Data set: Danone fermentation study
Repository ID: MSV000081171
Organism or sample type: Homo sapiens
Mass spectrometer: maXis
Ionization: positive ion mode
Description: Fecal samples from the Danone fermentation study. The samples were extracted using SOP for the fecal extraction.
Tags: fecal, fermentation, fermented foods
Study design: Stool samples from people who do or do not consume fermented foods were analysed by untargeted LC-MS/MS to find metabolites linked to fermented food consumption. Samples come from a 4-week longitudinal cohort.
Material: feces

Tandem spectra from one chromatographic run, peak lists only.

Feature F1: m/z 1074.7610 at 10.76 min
- dominant (above 30% of base peak): 1073.2391 87.0436 1074.7620 1052.7312 1053.2335 1054.2472
- intermediate (10-30%): 1070.7623 1071.7670 99.0704 666.5585

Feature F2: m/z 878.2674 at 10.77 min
- dominant (above 30% of base peak): 874.0991 874.6008 875.1070 822.5983 875.5972 876.1205 876.6113
- intermediate (10-30%): 875.0652 87.0426 873.6247

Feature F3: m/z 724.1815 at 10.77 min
- dominant (above 30% of base peak): 685.4355 87.0429
- intermediate (10-30%): 686.4405 721.5096 200.1238 722.5072 175.1327 81.0298 229.1420 233.1723

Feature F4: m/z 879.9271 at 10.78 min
- dominant (above 30% of base peak): 879.9257
- intermediate (10-30%): 878.2718 803.2225 876.6032 87.0435 217.1058 864.5898 876.3006 226.9511 823.5653

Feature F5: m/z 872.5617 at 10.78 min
- dominant (above 30% of base peak): 870.6122 870.5821 870.0994 787.0152 869.6006 175.1328 559.5188 210.1880 588.4116 365.1423

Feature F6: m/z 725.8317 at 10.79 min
- dominant (above 30% of base peak): 725.8325
- intermediate (10-30%): 685.4389 87.0439 723.4997 724.1773 723.1686 723.8364
- minor (below 10%): 686.4459 81.0306 175.1323

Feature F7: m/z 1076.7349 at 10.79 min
- dominant (above 30% of base peak): 1076.7305
- intermediate (10-30%): 1073.7615 1074.7629 1073.2491 1074.2883
- minor (below 10%): 1053.7308 1053.2225 1052.7273 81.0304 881.5744

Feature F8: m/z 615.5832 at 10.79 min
- dominant (above 30% of base peak): 615.5785
- intermediate (10-30%): 612.4143 613.4067 87.0436 613.3198
- minor (below 10%): 612.9091 613.4657 613.9368 511.4065 611.8756

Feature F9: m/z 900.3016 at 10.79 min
- dominant (above 30% of base peak): 900.2949
- intermediate (10-30%): 898.3115 898.6616 897.9890
- minor (below 10%): 87.0439 175.1311 117.0904 460.9816 157.1215 226.9505

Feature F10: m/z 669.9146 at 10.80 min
- dominant (above 30% of base peak): 667.4618 667.7880 311.2986 667.9617 215.1442 667.4076 666.9554 87.0458 101.0700
- intermediate (10-30%): 648.4380

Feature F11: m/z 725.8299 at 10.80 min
- dominant (above 30% of base peak): 725.8328
- intermediate (10-30%): 685.4370 723.8401 724.1787 87.0431 723.5046 686.4387
- minor (below 10%): 723.1667 117.0898 175.1316

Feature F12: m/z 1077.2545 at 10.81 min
- dominant (above 30% of base peak): 1077.2448 1075.7288
- intermediate (10-30%): 1074.2614 1074.7666 1073.7557 1075.2612 1052.7191
- minor (below 10%): 1073.2529 87.0426 1053.2300

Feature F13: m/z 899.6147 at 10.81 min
- dominant (above 30% of base peak): 899.6179
- intermediate (10-30%): 897.9774 559.5137 409.2672 612.4164 496.3265
- minor (below 10%): 880.6205 117.0933 157.0987 447.2885

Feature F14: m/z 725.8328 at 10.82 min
- dominant (above 30% of base peak): 725.8306
- intermediate (10-30%): 685.4391 723.5027 87.0436
- minor (below 10%): 723.8480 724.1788 686.4372 117.0928 723.1682 229.1450

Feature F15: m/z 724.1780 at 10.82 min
- dominant (above 30% of base peak): 685.4349 724.1858
- intermediate (10-30%): 686.4426 87.0448 99.0814 287.1904 721.4945 389.2746 117.0889 244.1638

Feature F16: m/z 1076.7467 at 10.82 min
- dominant (above 30% of base peak): 1076.7434
- intermediate (10-30%): 1073.7507 1073.2510 1074.2645 87.0432 1074.7850
- minor (below 10%): 1054.2240 295.1871 1075.2307 81.0331

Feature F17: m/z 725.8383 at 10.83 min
- dominant (above 30% of base peak): 725.8320
- intermediate (10-30%): 685.4374 724.1739 723.4982
- minor (below 10%): 723.8441 686.4393 87.0449 723.1708 117.0919 331.2086

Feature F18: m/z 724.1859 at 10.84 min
- dominant (above 30% of base peak): 685.4398 686.4434 724.1807
- intermediate (10-30%): 244.1669 117.0919 87.0433 496.3393 175.1350 215.1506 721.5182

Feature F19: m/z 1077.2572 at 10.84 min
- dominant (above 30% of base peak): 1077.2477 1075.7377
- intermediate (10-30%): 1074.2592 1073.2421 1074.7758 1073.7606
- minor (below 10%): 186.1257 1075.2953 87.0409 337.1034

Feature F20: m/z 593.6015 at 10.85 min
- dominant (above 30% of base peak): 310.3100 593.5991 327.3366
- intermediate (10-30%): 311.3149 309.3304 591.3818
- minor (below 10%): 328.3366 590.0566 591.1178 590.4466

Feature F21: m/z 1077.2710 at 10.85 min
- dominant (above 30% of base peak): 1075.7325 1074.7830
- intermediate (10-30%): 1074.2637 1075.2993 1073.7720 1052.7052 87.0425
- minor (below 10%): 1073.2661 1053.2697 760.6604

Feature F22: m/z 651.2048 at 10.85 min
- dominant (above 30% of base peak): 337.1054
- intermediate (10-30%): 338.1099 648.4355
- minor (below 10%): 647.4431 648.7746 649.4495

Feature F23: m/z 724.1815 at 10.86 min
- dominant (above 30% of base peak): 685.4365 724.1764 686.4404 87.0442
- intermediate (10-30%): 117.0895 175.1305 99.0797 81.0306 325.2234 233.1725

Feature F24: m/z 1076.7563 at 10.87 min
- dominant (above 30% of base peak): 1076.7498
- intermediate (10-30%): 1074.2639
- minor (below 10%): 1074.7869 1073.7626 1053.2146 233.1767 1073.2433 1053.6851 81.0312 87.0409

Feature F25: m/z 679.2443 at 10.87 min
- dominant (above 30% of base peak): 365.1352 337.1028
- intermediate (10-30%): 677.4125 366.1348
- minor (below 10%): 338.1107 663.4599 677.4709 226.9544 675.4549 551.3279

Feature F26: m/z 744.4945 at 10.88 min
- dominant (above 30% of base peak): 744.4999 725.4888 725.8349 742.5091 742.8492
- intermediate (10-30%): 725.1378 226.9490 741.9930 740.8262 594.1240

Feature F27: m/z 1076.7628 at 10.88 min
- dominant (above 30% of base peak): 1076.7511
- intermediate (10-30%): 1074.2900 1074.7559
- minor (below 10%): 1073.7411 1074.8127 87.0454 854.5833 737.4977 1073.2417 679.4600

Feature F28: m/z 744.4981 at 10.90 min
- dominant (above 30% of base peak): 744.4980 725.8326 725.4927 742.8502
- intermediate (10-30%): 742.5058 742.0118 726.1716 726.4973 608.4478 705.2598

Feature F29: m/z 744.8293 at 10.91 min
- dominant (above 30% of base peak): 744.8349 725.4869
- intermediate (10-30%): 742.5086 87.0416 725.8337 726.1697 742.8437 115.0769 741.5857 743.2518

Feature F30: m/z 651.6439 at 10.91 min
- dominant (above 30% of base peak): 337.1031
- intermediate (10-30%): 338.1081 648.4371
- minor (below 10%): 649.4458

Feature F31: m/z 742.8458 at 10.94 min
- dominant (above 30% of base peak): 742.8376 81.0299 87.0433 740.5047 261.1679 229.1396 740.0284 671.5998 671.6235 725.8261

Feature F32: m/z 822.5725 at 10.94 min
- dominant (above 30% of base peak): 822.5650
- intermediate (10-30%): 820.2324 820.5688 616.5837 820.9025 87.0437 175.1323
- minor (below 10%): 726.1755 226.9629 821.0558

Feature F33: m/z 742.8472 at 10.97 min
- dominant (above 30% of base peak): 742.8488 87.0431 725.5005 261.1713
- intermediate (10-30%): 273.1780 200.1252 226.9531 739.1835 740.8551 510.3231

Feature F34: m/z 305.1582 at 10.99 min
- dominant (above 30% of base peak): 305.1567
- minor (below 10%): 91.0554 303.1287 212.2367 80.9482 90.9700 113.1333 257.0124 159.0273 265.0786

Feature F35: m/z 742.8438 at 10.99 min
- dominant (above 30% of base peak): 87.0435 742.8463 725.8436 81.0323 725.5166 186.1224 296.1899 158.9590 341.1968 739.0055

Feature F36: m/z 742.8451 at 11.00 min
- dominant (above 30% of base peak): 742.8418 725.5074 686.4514 740.8672 87.0433
- intermediate (10-30%): 728.8271 200.1210 81.0318 370.9101 701.4781

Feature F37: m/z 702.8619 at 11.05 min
- dominant (above 30% of base peak): 226.9506 430.9092 158.9635
- intermediate (10-30%): 362.9219 498.8991 566.8775
- minor (below 10%): 90.9764 699.4625 499.9117 184.0708

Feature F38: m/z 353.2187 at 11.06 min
- dominant (above 30% of base peak): 230.1384
- intermediate (10-30%): 231.1421 124.0866 148.0857
- minor (below 10%): 353.2165 271.1674 189.1147

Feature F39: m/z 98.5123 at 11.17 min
- dominant (above 30% of base peak): 96.0086 87.0038
- intermediate (10-30%): 97.0074
- minor (below 10%): 86.0059

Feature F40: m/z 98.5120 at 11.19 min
- dominant (above 30% of base peak): 87.0040 96.0097
- intermediate (10-30%): 97.0088
- minor (below 10%): 90.9489 77.9984 88.0055 95.0148

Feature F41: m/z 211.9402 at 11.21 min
- dominant (above 30% of base peak): 211.9376 188.9223 149.0607
- intermediate (10-30%): 170.9148 105.0328 193.9290 149.9400 106.0358 162.8954
- minor (below 10%): 134.0119

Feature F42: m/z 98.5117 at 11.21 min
- dominant (above 30% of base peak): 87.0035 96.0099
- intermediate (10-30%): 97.0096 77.9998
- minor (below 10%): 80.9742 86.0079 77.0040

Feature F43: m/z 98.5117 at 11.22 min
- dominant (above 30% of base peak): 87.0044 96.0090
- intermediate (10-30%): 97.0104 80.9754 78.0010
- minor (below 10%): 88.0050 86.0062 86.9247 82.9976

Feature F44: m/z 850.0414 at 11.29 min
- dominant (above 30% of base peak): 808.0044 850.0499
- intermediate (10-30%): 809.0013 687.6023 702.2598 185.9485 675.9786 727.2811 755.0453 690.6759

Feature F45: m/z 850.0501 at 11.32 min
- dominant (above 30% of base peak): 807.9997
- intermediate (10-30%): 850.0614 808.9894 256.9672 149.0580 234.9614 675.9786 523.9662
- minor (below 10%): 655.9617 809.0284

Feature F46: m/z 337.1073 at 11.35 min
- dominant (above 30% of base peak): 337.1048
- intermediate (10-30%): 330.8464
- minor (below 10%): 312.8338 98.9846 289.8875 249.8718 332.8422 311.8716 239.8929 270.8942

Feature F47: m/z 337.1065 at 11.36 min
- dominant (above 30% of base peak): 337.1043
- intermediate (10-30%): 330.8449
- minor (below 10%): 98.9838 250.8817 312.8373 328.8603 265.8907 285.8931 332.8781 314.8634

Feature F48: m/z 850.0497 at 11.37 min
- dominant (above 30% of base peak): 808.0005
- intermediate (10-30%): 850.0578 808.9971 675.9802
- minor (below 10%): 650.9597 789.0980 359.9621 436.9625 760.9489 554.7505

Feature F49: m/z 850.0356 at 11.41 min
- dominant (above 30% of base peak): 808.0059
- intermediate (10-30%): 809.0337
- minor (below 10%): 655.9682 299.9260 719.3260 340.9182 337.1070 735.7817 246.9275 327.6765

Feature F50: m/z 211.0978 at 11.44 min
- dominant (above 30% of base peak): 149.0590
- intermediate (10-30%): 206.9344 105.0327
- minor (below 10%): 189.1169 162.9692 163.0735 161.9722 207.0152 205.9303 125.9870

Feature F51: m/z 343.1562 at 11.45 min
- dominant (above 30% of base peak): 163.0746
- intermediate (10-30%): 105.0323 164.0778
- minor (below 10%): 279.8759 300.8863

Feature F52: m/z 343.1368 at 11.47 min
- dominant (above 30% of base peak): 163.0757
- intermediate (10-30%): 105.0346 164.0788

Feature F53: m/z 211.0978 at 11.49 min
- dominant (above 30% of base peak): 149.0584 105.0331 188.9237
- intermediate (10-30%): 207.0371
- minor (below 10%): 188.1181 175.1490 195.1008 166.9389 185.9589 170.9098

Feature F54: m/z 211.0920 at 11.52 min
- dominant (above 30% of base peak): 149.0590
- intermediate (10-30%): 105.0313 150.0632
- minor (below 10%): 204.9697 84.9599 177.1335 152.9325 170.9910 168.9478 192.1514

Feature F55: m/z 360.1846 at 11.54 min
- dominant (above 30% of base peak): 163.0750
- intermediate (10-30%): 105.0333 164.0766
- minor (below 10%): 296.8671 285.8922 347.8493 314.8693 134.9496 342.8604 239.0038

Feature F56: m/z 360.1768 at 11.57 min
- dominant (above 30% of base peak): 163.0750
- intermediate (10-30%): 164.0782 105.0328
- minor (below 10%): 314.8741 262.8864 332.8801 338.8180

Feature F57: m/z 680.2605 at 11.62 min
- dominant (above 30% of base peak): 365.1333 337.1055
- intermediate (10-30%): 338.0985 366.1407 105.0319
- minor (below 10%): 154.9132 334.8216 334.8957 495.1916 597.9529

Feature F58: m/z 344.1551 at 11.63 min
- dominant (above 30% of base peak): 163.0748 105.0321
- intermediate (10-30%): 164.0804
- minor (below 10%): 106.0348

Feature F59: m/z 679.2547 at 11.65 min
- dominant (above 30% of base peak): 365.1319 337.1041
- intermediate (10-30%): 366.1338 338.1067
- minor (below 10%): 367.1501 532.7496 617.7026 278.8672 570.6818 390.7874

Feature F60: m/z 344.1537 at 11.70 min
- dominant (above 30% of base peak): 163.0756
- intermediate (10-30%): 105.0324 164.0775
- minor (below 10%): 297.0395

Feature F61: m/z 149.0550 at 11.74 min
- dominant (above 30% of base peak): 105.0327
- intermediate (10-30%): 116.0041
- minor (below 10%): 90.9759 77.0403 121.9682 146.0274 121.0596 126.0421 133.0068 144.9802

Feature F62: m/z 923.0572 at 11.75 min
- dominant (above 30% of base peak): 789.9881 677.9747 565.9557
- intermediate (10-30%): 321.9290 247.9346 453.9484 341.9366 678.9752 790.9943 545.9568

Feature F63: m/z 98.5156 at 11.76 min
- dominant (above 30% of base peak): 96.0121 87.0058 95.0154 77.9996 97.0106

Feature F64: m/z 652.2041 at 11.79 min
- dominant (above 30% of base peak): 337.1032
- intermediate (10-30%): 338.1085 337.0604
- minor (below 10%): 339.1113

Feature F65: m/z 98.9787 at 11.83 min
- dominant (above 30% of base peak): 96.0092 87.0062
- intermediate (10-30%): 97.0089

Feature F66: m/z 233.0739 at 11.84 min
- dominant (above 30% of base peak): 233.0771
- intermediate (10-30%): 193.9318
- minor (below 10%): 218.0740 209.0627 209.7708 173.0755 189.8378 189.9953 157.0992 197.0119

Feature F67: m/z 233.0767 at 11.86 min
- dominant (above 30% of base peak): 233.0748
- intermediate (10-30%): 211.9415 105.0321
- minor (below 10%): 220.0877 118.9511 216.0321 118.9195 193.9279 174.9795 197.0117

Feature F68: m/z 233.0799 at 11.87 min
- dominant (above 30% of base peak): 233.0767
- intermediate (10-30%): 105.0341
- minor (below 10%): 209.0720 215.1287 209.0621 217.1059 149.9416 209.9461 180.9200 188.9335

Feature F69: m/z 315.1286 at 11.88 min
- dominant (above 30% of base peak): 149.0591
- intermediate (10-30%): 150.0633 105.0337

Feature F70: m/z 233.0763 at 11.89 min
- dominant (above 30% of base peak): 233.0793
- intermediate (10-30%): 215.0246 197.0111 105.0323
- minor (below 10%): 201.9269 196.9348 173.1058 105.0211 209.0461 163.0690

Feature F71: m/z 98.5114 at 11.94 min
- dominant (above 30% of base peak): 87.0080 96.0087 95.0139
- intermediate (10-30%): 80.9714

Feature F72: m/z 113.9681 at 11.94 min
- dominant (above 30% of base peak): 90.9470
- intermediate (10-30%): 108.9584 100.9419
- minor (below 10%): 92.9543 98.9627 99.9444 96.0449

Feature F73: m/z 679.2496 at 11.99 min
- dominant (above 30% of base peak): 365.1346 337.1068
- intermediate (10-30%): 366.1350 338.1067 461.1309
- minor (below 10%): 615.5560 332.8857 629.8817 557.7497 486.3372

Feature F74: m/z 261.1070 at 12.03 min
- dominant (above 30% of base peak): 261.1049
- intermediate (10-30%): 224.0355 237.8635 225.1556 236.9044
- minor (below 10%): 221.0697 238.9847 246.8776 181.0054 123.9593

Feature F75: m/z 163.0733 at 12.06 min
- dominant (above 30% of base peak): 163.0744 105.0345
- intermediate (10-30%): 139.9830
- minor (below 10%): 117.9813 117.0520 97.0288

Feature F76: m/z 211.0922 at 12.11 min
- dominant (above 30% of base peak): 149.0590
- intermediate (10-30%): 105.0328
- minor (below 10%): 180.0639 123.0458 105.0732 154.9771 188.9251 193.9257 163.0046 199.0243

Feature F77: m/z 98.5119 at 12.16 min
- dominant (above 30% of base peak): 96.0082 74.9545 87.0237
- intermediate (10-30%): 79.0187 77.9973 87.0030

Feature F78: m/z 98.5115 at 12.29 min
- dominant (above 30% of base peak): 96.0083 87.0043
- intermediate (10-30%): 86.0074
- minor (below 10%): 97.0004 74.9509 96.0574

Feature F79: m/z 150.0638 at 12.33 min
- dominant (above 30% of base peak): 150.0639 105.0335
- intermediate (10-30%): 106.0347 99.0043
- minor (below 10%): 126.0148 126.9598 105.0088 116.9679 140.9495 98.9889

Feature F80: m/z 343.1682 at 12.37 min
- dominant (above 30% of base peak): 163.0754
- intermediate (10-30%): 105.0324 164.0756
- minor (below 10%): 149.0596 168.9513 267.7653 287.9908 310.3682 277.8606

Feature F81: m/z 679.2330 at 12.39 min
- dominant (above 30% of base peak): 365.1389 337.1034
- intermediate (10-30%): 366.1431 338.1162
- minor (below 10%): 338.0254 610.6788 365.2492 559.4212 365.0476 429.0556

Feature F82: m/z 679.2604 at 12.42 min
- dominant (above 30% of base peak): 365.1371 337.1061
- intermediate (10-30%): 366.1341 338.1043 365.0779
- minor (below 10%): 391.7781 638.7817 655.7319 534.2797 438.8007

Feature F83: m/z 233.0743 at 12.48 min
- dominant (above 30% of base peak): 209.0653 105.0313 197.0117 172.9534 201.9309 219.9153 213.9890 95.0487 204.9262
- intermediate (10-30%): 154.9325

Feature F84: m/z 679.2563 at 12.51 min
- dominant (above 30% of base peak): 365.1356 337.1041 366.1428 338.1068
- minor (below 10%): 586.9495 604.6858 323.8605 476.5607 607.9674 258.9675

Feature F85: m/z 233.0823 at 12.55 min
- dominant (above 30% of base peak): 211.9376 105.0324 179.0006 209.0650 215.0246 148.9943 148.9622 164.9859 191.0525
- intermediate (10-30%): 218.0681

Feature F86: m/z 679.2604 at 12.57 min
- dominant (above 30% of base peak): 365.1357 337.1097
- intermediate (10-30%): 366.1312 163.0709 338.1204
- minor (below 10%): 338.1041 338.9951 405.7883 258.0201 489.2212

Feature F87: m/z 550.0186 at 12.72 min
- dominant (above 30% of base peak): 337.1027
- intermediate (10-30%): 338.1063 233.0799 115.9573 149.0607 133.9695 526.9808 386.8052 537.9872 460.9853

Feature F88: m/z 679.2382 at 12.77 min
- dominant (above 30% of base peak): 365.1319 337.1018 366.1352
- intermediate (10-30%): 338.1067
- minor (below 10%): 149.0574 359.6668 630.1460 544.4134 423.8205 595.3508

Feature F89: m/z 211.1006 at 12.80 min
- dominant (above 30% of base peak): 149.0588 105.0341
- intermediate (10-30%): 196.0737 144.9950
- minor (below 10%): 154.9253 166.0226 201.9335 206.9858 149.0143 130.0858

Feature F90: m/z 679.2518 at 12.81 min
- dominant (above 30% of base peak): 365.1367 337.1032
- intermediate (10-30%): 366.1432
- minor (below 10%): 338.1028 676.9524 265.9513 337.0313 515.9290 548.6936

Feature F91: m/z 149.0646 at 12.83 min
- dominant (above 30% of base peak): 105.0328
- intermediate (10-30%): 95.0479
- minor (below 10%): 99.0001 114.0427 106.0346 132.0074

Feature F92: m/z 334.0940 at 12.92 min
- dominant (above 30% of base peak): 149.0584
- intermediate (10-30%): 150.0621 105.0338
- minor (below 10%): 334.0958

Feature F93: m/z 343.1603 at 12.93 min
- dominant (above 30% of base peak): 163.0744
- intermediate (10-30%): 105.0322 164.0799
- minor (below 10%): 245.9388

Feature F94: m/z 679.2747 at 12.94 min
- dominant (above 30% of base peak): 337.1052 365.1351 366.1400
- intermediate (10-30%): 339.1118
- minor (below 10%): 533.1560 391.0973 337.0416 605.8651 522.7438 552.9120

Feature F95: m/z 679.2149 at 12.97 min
- dominant (above 30% of base peak): 365.1357 337.1031
- intermediate (10-30%): 366.1377 338.1029
- minor (below 10%): 543.5642 464.9283 125.0452 367.1381

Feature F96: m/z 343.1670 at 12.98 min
- dominant (above 30% of base peak): 163.0748 105.0333
- intermediate (10-30%): 164.0774
- minor (below 10%): 149.0566 242.1124 256.9570

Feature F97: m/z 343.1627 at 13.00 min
- dominant (above 30% of base peak): 163.0741 105.0331
- intermediate (10-30%): 164.0798
- minor (below 10%): 149.0598
